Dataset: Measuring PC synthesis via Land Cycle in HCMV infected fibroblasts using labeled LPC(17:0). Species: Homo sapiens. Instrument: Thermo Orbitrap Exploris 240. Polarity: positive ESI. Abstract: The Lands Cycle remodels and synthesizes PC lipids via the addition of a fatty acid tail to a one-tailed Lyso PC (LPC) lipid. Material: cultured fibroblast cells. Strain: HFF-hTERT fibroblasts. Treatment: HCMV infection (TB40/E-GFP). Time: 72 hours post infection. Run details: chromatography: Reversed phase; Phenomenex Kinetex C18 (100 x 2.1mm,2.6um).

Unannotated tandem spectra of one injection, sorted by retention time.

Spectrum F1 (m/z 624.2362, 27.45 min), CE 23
| m/z | rel. int. |
|---|---|
| 597.2051 | 999 |
| 77.0797 | 969 |
| 309.0121 | 951 |
| 73.8879 | 947 |
| 266.1891 | 943 |
| 243.7358 | 915 |
| 199.8267 | 880 |
| 109.1489 | 810 |
| 146.8411 | 797 |
| 117.0263 | 793 |

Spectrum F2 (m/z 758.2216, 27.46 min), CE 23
| m/z | rel. int. |
|---|---|
| 299.0618 | 999 |
| 429.0892 | 693 |
| 503.1082 | 566 |
| 355.0702 | 476 |
| 359.0283 | 380 |
| 415.0368 | 364 |
| 281.0515 | 286 |
| 239.0951 | 194 |
| 184.0735 | 176 |
| 341.0181 | 144 |
| 221.0845 | 142 |
| 225.0431 | 104 |
| 167.0556 | 103 |
| 149.0450 | 98 |

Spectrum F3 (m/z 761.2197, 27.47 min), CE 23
| m/z | rel. int. |
|---|---|
| 184.0733 | 999 |
| 299.0620 | 245 |
| 506.1065 | 135 |
| 202.0889 | 117 |
| 282.0511 | 116 |
| 431.0870 | 102 |
| 418.0350 | 100 |
| 301.0592 | 95 |
| 300.0633 | 94 |
| 145.9431 | 82 |
| 683.8802 | 75 |
| 417.3662 | 65 |
| 525.5818 | 64 |

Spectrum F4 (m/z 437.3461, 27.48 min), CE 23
| m/z | rel. int. |
|---|---|
| 251.1235 | 999 |
| 425.7926 | 982 |
| 63.9100 | 888 |
| 144.1708 | 864 |
| 345.1432 | 848 |
| 89.0595 | 834 |
| 136.8437 | 795 |
| 56.9071 | 778 |

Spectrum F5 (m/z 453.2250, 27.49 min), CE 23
| m/z | rel. int. |
|---|---|
| 453.2245 | 999 |
| 202.0660 | 128 |
| 362.0253 | 88 |
| 128.1030 | 87 |
| 140.9247 | 87 |
| 72.9875 | 79 |
| 383.4036 | 78 |
| 119.1619 | 72 |

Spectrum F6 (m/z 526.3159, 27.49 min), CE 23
| m/z | rel. int. |
|---|---|
| 327.2016 | 999 |
| 189.7715 | 439 |
| 432.0232 | 408 |
| 171.0131 | 399 |
| 81.0322 | 383 |
| 174.9853 | 376 |

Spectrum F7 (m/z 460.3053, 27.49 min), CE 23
| m/z | rel. int. |
|---|---|
| 399.8350 | 999 |
| 184.0389 | 986 |
| 111.9729 | 965 |
| 261.9240 | 936 |
| 98.9955 | 933 |
| 87.8942 | 915 |
| 384.6546 | 858 |

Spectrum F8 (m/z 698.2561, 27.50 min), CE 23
| m/z | rel. int. |
|---|---|
| 295.1029 | 999 |
| 369.1222 | 919 |
| 221.0842 | 431 |
| 299.0626 | 405 |
| 492.0302 | 362 |
| 216.1903 | 355 |
| 241.9360 | 355 |
| 208.8080 | 341 |
| 100.8769 | 337 |
| 629.6997 | 327 |
| 476.4095 | 313 |
| 109.0783 | 309 |
| 271.1550 | 301 |
| 145.1474 | 268 |

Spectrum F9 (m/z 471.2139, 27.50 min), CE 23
| m/z | rel. int. |
|---|---|
| 471.2148 | 999 |
| 405.3218 | 110 |
| 160.8257 | 79 |
| 220.1867 | 74 |

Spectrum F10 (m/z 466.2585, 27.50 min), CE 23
| m/z | rel. int. |
|---|---|
| 286.0388 | 999 |
| 189.1838 | 974 |

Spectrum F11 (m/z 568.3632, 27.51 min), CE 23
| m/z | rel. int. |
|---|---|
| 96.6190 | 999 |
| 137.5703 | 986 |

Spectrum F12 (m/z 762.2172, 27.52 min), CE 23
| m/z | rel. int. |
|---|---|
| 184.0734 | 999 |
| 577.5170 | 574 |
| 202.0888 | 233 |
| 505.1065 | 223 |
| 107.9669 | 180 |
| 80.9479 | 179 |
| 431.0868 | 176 |
| 551.1978 | 154 |
| 529.9688 | 150 |
| 483.5168 | 147 |
| 564.6634 | 142 |
| 196.9480 | 138 |

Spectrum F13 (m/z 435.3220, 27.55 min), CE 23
| m/z | rel. int. |
|---|---|
| 202.0657 | 999 |
| 375.2428 | 698 |
| 101.0578 | 641 |
| 224.7542 | 615 |
| 240.0150 | 615 |
| 302.1774 | 605 |
| 205.8158 | 597 |
| 258.0210 | 560 |
| 230.8386 | 537 |

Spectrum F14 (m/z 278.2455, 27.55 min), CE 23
| m/z | rel. int. |
|---|---|
| 149.0232 | 999 |
| 278.2464 | 645 |
| 80.9478 | 199 |
| 167.0340 | 195 |

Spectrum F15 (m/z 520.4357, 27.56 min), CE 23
| m/z | rel. int. |
|---|---|
| 158.7192 | 999 |
| 170.5520 | 974 |
| 67.6711 | 973 |
| 205.8862 | 905 |
| 77.8150 | 884 |
| 350.8813 | 881 |
| 59.2853 | 875 |
| 71.7428 | 824 |
| 76.5413 | 810 |
| 60.1583 | 784 |
| 149.8562 | 783 |

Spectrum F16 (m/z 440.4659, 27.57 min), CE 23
| m/z | rel. int. |
|---|---|
| 413.8625 | 999 |
| 257.1124 | 883 |
| 253.7287 | 868 |
| 349.9875 | 846 |
| 93.8801 | 813 |

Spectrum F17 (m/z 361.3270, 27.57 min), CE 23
| m/z | rel. int. |
|---|---|
| 361.3271 | 999 |
| 188.9606 | 53 |
| 186.0833 | 47 |
| 193.1655 | 44 |
| 359.3945 | 43 |
| 269.0411 | 42 |
| 248.2011 | 42 |
| 273.1876 | 39 |

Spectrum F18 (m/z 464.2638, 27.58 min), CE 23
| m/z | rel. int. |
|---|---|
| 320.2962 | 999 |
| 68.1120 | 779 |
| 105.7674 | 725 |
| 76.2901 | 707 |
| 130.6987 | 681 |
| 107.2916 | 666 |
| 55.1979 | 643 |

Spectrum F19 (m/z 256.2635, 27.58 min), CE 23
| m/z | rel. int. |
|---|---|
| 256.2633 | 999 |

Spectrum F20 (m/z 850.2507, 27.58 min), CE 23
| m/z | rel. int. |
|---|---|
| 355.0695 | 999 |
| 371.1014 | 639 |
| 429.0884 | 396 |
| 799.4474 | 250 |
| 221.0123 | 249 |
| 299.0633 | 232 |
| 296.2858 | 232 |
| 122.1411 | 215 |

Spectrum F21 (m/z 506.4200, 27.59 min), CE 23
| m/z | rel. int. |
|---|---|
| 417.4949 | 999 |
| 432.9202 | 999 |
| 116.0894 | 978 |
| 285.0750 | 966 |
| 346.0649 | 945 |
| 486.9812 | 918 |

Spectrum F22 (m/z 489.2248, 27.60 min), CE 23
| m/z | rel. int. |
|---|---|
| 489.2253 | 999 |
| 433.2501 | 687 |
| 377.1877 | 418 |
| 418.9977 | 31 |
| 298.9629 | 24 |
| 105.0387 | 23 |
| 253.7627 | 23 |
| 135.1056 | 22 |
| 288.7075 | 22 |
| 277.1942 | 21 |
| 176.0167 | 21 |
| 72.0995 | 21 |
| 145.8748 | 21 |

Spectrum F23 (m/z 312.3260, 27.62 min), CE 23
| m/z | rel. int. |
|---|---|
| 312.3258 | 999 |
| 148.6115 | 40 |
| 117.4348 | 38 |
| 273.4381 | 38 |
| 258.1893 | 38 |
| 57.2451 | 37 |
| 146.2731 | 36 |
| 55.8461 | 36 |

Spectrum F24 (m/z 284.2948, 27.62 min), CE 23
| m/z | rel. int. |
|---|---|
| 284.2947 | 999 |

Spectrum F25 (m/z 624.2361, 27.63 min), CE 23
| m/z | rel. int. |
|---|---|
| 295.1035 | 999 |
| 378.2863 | 961 |
| 421.7808 | 956 |
| 196.0670 | 948 |
| 499.9396 | 921 |
| 284.1151 | 877 |
| 71.9238 | 839 |

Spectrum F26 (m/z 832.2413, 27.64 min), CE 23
| m/z | rel. int. |
|---|---|
| 355.0696 | 999 |
| 299.0629 | 335 |
| 429.0883 | 186 |
| 221.0849 | 186 |
| 415.0371 | 174 |
| 281.0534 | 167 |
| 239.0954 | 132 |
| 264.9733 | 117 |
| 442.9522 | 109 |
| 103.0144 | 100 |
| 125.0299 | 99 |

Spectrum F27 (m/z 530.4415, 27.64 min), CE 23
| m/z | rel. int. |
|---|---|
| 369.2987 | 999 |
| 192.7294 | 956 |
| 79.5499 | 811 |
| 80.3877 | 754 |
| 166.8927 | 737 |
| 210.2771 | 698 |
| 100.5591 | 696 |
| 66.2354 | 663 |
| 190.6849 | 623 |
| 61.4650 | 609 |

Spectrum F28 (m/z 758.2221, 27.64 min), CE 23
| m/z | rel. int. |
|---|---|
| 299.0616 | 999 |
| 429.0887 | 526 |
| 503.1074 | 518 |
| 415.0366 | 418 |
| 355.0699 | 381 |
| 359.0281 | 347 |
| 281.0506 | 311 |
| 184.0732 | 194 |
| 239.0939 | 171 |
| 167.0557 | 130 |
| 225.0433 | 120 |
| 341.0187 | 115 |
| 221.0847 | 115 |
| 295.1034 | 98 |

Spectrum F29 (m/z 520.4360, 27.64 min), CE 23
| m/z | rel. int. |
|---|---|
| 349.7491 | 999 |
| 220.0994 | 938 |
| 86.9098 | 896 |
| 331.9569 | 857 |
| 429.9282 | 835 |

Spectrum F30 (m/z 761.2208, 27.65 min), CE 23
| m/z | rel. int. |
|---|---|
| 184.0733 | 999 |
| 300.0637 | 230 |
| 506.1052 | 228 |
| 299.0626 | 175 |
| 301.0596 | 167 |
| 431.0871 | 120 |
| 430.0892 | 111 |
| 239.0954 | 103 |
| 376.2824 | 102 |
| 417.0364 | 95 |
| 504.1069 | 92 |
| 214.8917 | 89 |
| 455.3433 | 88 |
| 505.1064 | 87 |

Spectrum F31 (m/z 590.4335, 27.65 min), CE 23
| m/z | rel. int. |
|---|---|
| 102.1276 | 999 |
| 202.0890 | 506 |
| 292.0436 | 298 |
| 522.6306 | 290 |
| 585.0156 | 264 |
| 136.1419 | 251 |
| 432.6747 | 250 |
| 92.8587 | 235 |
| 349.9861 | 233 |

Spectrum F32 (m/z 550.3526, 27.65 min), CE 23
| m/z | rel. int. |
|---|---|
| 202.0890 | 999 |
| 484.8861 | 585 |
| 244.8783 | 561 |
| 191.1421 | 559 |
| 474.4120 | 526 |
| 95.1006 | 468 |
| 83.0294 | 432 |

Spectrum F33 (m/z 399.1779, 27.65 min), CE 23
| m/z | rel. int. |
|---|---|
| 399.1777 | 999 |
| 134.1175 | 16 |
| 116.1069 | 11 |
| 381.3549 | 10 |
| 380.3512 | 9 |
| 185.0288 | 8 |
| 274.8373 | 7 |
| 127.0123 | 7 |
| 60.0109 | 6 |
| 344.6742 | 6 |

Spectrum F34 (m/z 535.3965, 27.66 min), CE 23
| m/z | rel. int. |
|---|---|
| 535.3970 | 999 |
| 299.0617 | 159 |
| 503.1066 | 112 |
| 415.0351 | 102 |
| 174.7863 | 62 |
| 396.9628 | 58 |

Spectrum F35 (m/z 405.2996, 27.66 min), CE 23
| m/z | rel. int. |
|---|---|
| 202.0656 | 999 |
| 229.2769 | 716 |
| 251.1718 | 623 |
| 106.9461 | 618 |
| 216.9054 | 553 |
| 154.0447 | 549 |
| 398.7205 | 544 |

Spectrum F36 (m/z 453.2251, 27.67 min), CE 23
| m/z | rel. int. |
|---|---|
| 453.2242 | 999 |
| 154.1268 | 84 |
| 72.8967 | 82 |
| 188.1811 | 78 |
| 196.1265 | 75 |
| 57.9997 | 74 |
| 66.9040 | 72 |
| 67.0678 | 71 |
| 73.0163 | 68 |
| 68.9265 | 64 |

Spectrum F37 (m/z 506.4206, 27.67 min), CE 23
| m/z | rel. int. |
|---|---|
| 69.6524 | 999 |
| 65.3937 | 909 |
| 484.5867 | 900 |
| 387.6027 | 885 |
| 267.4901 | 859 |
| 207.9719 | 858 |
| 294.4274 | 841 |
| 101.4912 | 839 |
| 62.5718 | 770 |
| 86.2380 | 717 |

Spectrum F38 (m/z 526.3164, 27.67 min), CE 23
| m/z | rel. int. |
|---|---|
| 327.2011 | 999 |
| 459.2017 | 545 |
| 518.1152 | 469 |
| 414.1593 | 416 |
| 293.3651 | 412 |
| 354.6966 | 397 |

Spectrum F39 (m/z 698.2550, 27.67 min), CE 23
| m/z | rel. int. |
|---|---|
| 295.1033 | 999 |
| 239.0949 | 973 |
| 221.0844 | 891 |
| 369.1226 | 793 |
| 299.0609 | 578 |
| 102.9407 | 371 |
| 576.7202 | 368 |
| 621.7523 | 344 |
| 471.0626 | 323 |
| 196.0223 | 290 |
| 116.8441 | 279 |
| 209.0747 | 273 |

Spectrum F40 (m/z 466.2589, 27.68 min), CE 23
| m/z | rel. int. |
|---|---|
| 298.3255 | 999 |
| 83.0255 | 979 |
| 280.7215 | 962 |
| 174.8026 | 945 |
| 127.0662 | 898 |
| 127.0347 | 862 |
| 132.0571 | 836 |
| 155.0203 | 818 |

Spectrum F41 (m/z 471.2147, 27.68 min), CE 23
| m/z | rel. int. |
|---|---|
| 471.2137 | 999 |
| 405.3209 | 84 |
| 190.0018 | 70 |
| 51.9122 | 62 |
| 415.0912 | 60 |
| 138.9492 | 59 |
| 231.2747 | 59 |

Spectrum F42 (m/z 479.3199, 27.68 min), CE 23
| m/z | rel. int. |
|---|---|
| 199.3447 | 999 |
| 389.2052 | 979 |
| 81.8190 | 947 |
| 113.9654 | 941 |
| 120.7910 | 888 |
| 54.2136 | 868 |
| 97.6488 | 845 |

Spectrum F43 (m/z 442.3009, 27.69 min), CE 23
| m/z | rel. int. |
|---|---|
| 442.3005 | 999 |
| 376.1211 | 56 |
| 122.9200 | 54 |
| 395.6595 | 50 |
| 83.8806 | 49 |
| 221.9890 | 49 |

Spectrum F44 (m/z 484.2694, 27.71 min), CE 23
| m/z | rel. int. |
|---|---|
| 484.2743 | 999 |
| 467.3567 | 197 |
| 84.0004 | 125 |
| 399.1759 | 125 |
| 380.3041 | 116 |
| 209.9196 | 112 |
| 67.9356 | 110 |
| 289.9922 | 102 |
| 337.9959 | 100 |

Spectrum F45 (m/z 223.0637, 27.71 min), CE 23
| m/z | rel. int. |
|---|---|
| 223.0634 | 999 |
| 146.8857 | 148 |
| 108.9342 | 140 |

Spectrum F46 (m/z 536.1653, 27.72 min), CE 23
| m/z | rel. int. |
|---|---|
| 299.0614 | 999 |
| 281.0516 | 374 |
| 503.1051 | 352 |
| 202.0657 | 330 |
| 415.0376 | 297 |
| 244.9968 | 209 |
| 170.7986 | 186 |
| 242.0154 | 182 |
| 467.1767 | 181 |
| 301.1895 | 179 |
| 422.8760 | 179 |
| 146.9915 | 176 |
| 497.3121 | 172 |

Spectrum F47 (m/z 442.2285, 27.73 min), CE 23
| m/z | rel. int. |
|---|---|
| 442.2285 | 999 |
| 143.0091 | 62 |
| 430.9996 | 48 |
| 260.8353 | 44 |

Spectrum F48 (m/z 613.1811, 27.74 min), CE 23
| m/z | rel. int. |
|---|---|
| 357.0661 | 999 |
| 358.0670 | 933 |
| 356.0711 | 711 |
| 544.0475 | 370 |
| 355.0695 | 353 |
| 193.8886 | 345 |
| 173.1500 | 322 |
| 194.8636 | 292 |

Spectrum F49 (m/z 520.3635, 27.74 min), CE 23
| m/z | rel. int. |
|---|---|
| 115.0532 | 999 |
| 298.0287 | 961 |
| 71.9179 | 899 |
| 395.0137 | 892 |
| 77.9366 | 882 |
| 390.3047 | 836 |

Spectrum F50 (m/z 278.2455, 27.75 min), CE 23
| m/z | rel. int. |
|---|---|
| 278.2455 | 999 |
| 149.0233 | 379 |
| 79.9630 | 185 |
| 196.0686 | 160 |
| 190.2223 | 152 |

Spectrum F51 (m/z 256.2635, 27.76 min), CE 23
| m/z | rel. int. |
|---|---|
| 256.2632 | 999 |

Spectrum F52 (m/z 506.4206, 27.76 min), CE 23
| m/z | rel. int. |
|---|---|
| 202.0657 | 999 |
| 271.9182 | 729 |
| 258.1932 | 712 |
| 95.0229 | 671 |
| 119.1388 | 639 |

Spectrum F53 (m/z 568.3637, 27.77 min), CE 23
| m/z | rel. int. |
|---|---|
| 338.2484 | 999 |
| 223.9186 | 961 |
| 84.0180 | 955 |
| 117.9704 | 884 |
| 271.2307 | 840 |
| 494.4199 | 838 |
| 247.7338 | 830 |
| 446.8787 | 813 |
| 272.9516 | 805 |
| 225.1008 | 771 |

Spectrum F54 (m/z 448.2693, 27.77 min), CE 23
| m/z | rel. int. |
|---|---|
| 430.1494 | 999 |
| 338.7401 | 741 |
| 80.0265 | 657 |
| 69.9549 | 654 |
| 265.0108 | 651 |
| 291.7729 | 627 |
| 237.8497 | 620 |
| 59.0595 | 609 |

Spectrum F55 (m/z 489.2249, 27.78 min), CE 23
| m/z | rel. int. |
|---|---|
| 489.2256 | 999 |
| 377.1880 | 68 |
| 400.9861 | 46 |
| 331.1911 | 34 |
| 424.3427 | 29 |
| 111.0357 | 29 |
| 120.0222 | 28 |
| 434.3936 | 28 |

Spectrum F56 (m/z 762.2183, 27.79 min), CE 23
| m/z | rel. int. |
|---|---|
| 184.0732 | 999 |
| 577.5178 | 520 |
| 301.0600 | 329 |
| 299.0624 | 283 |
| 506.1170 | 257 |
| 282.0520 | 239 |
| 533.0319 | 238 |
| 396.9995 | 230 |
| 211.1476 | 220 |
| 646.7825 | 218 |
| 226.0379 | 211 |
| 266.3150 | 204 |
| 120.0122 | 182 |

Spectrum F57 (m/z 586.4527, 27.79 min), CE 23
| m/z | rel. int. |
|---|---|
| 278.0663 | 999 |
| 306.1636 | 982 |
| 162.1273 | 979 |
| 323.1934 | 953 |
| 82.0796 | 925 |
| 171.8427 | 885 |
| 581.1505 | 884 |
| 247.0471 | 882 |
| 68.8897 | 801 |

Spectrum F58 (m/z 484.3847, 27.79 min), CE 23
| m/z | rel. int. |
|---|---|
| 395.0706 | 999 |
| 450.8232 | 866 |
| 435.6778 | 709 |
| 180.2062 | 702 |
| 201.1456 | 634 |

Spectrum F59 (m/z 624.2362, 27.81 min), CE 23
| m/z | rel. int. |
|---|---|
| 239.0954 | 999 |
| 221.0849 | 621 |
| 218.0134 | 579 |
| 187.8695 | 529 |
| 90.9534 | 513 |
| 74.0712 | 489 |
| 430.9027 | 481 |
| 83.8895 | 481 |

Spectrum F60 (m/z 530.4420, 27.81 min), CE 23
| m/z | rel. int. |
|---|---|
| 104.0194 | 999 |
| 145.9013 | 956 |
| 449.3357 | 931 |
| 104.0244 | 892 |
| 235.2729 | 870 |
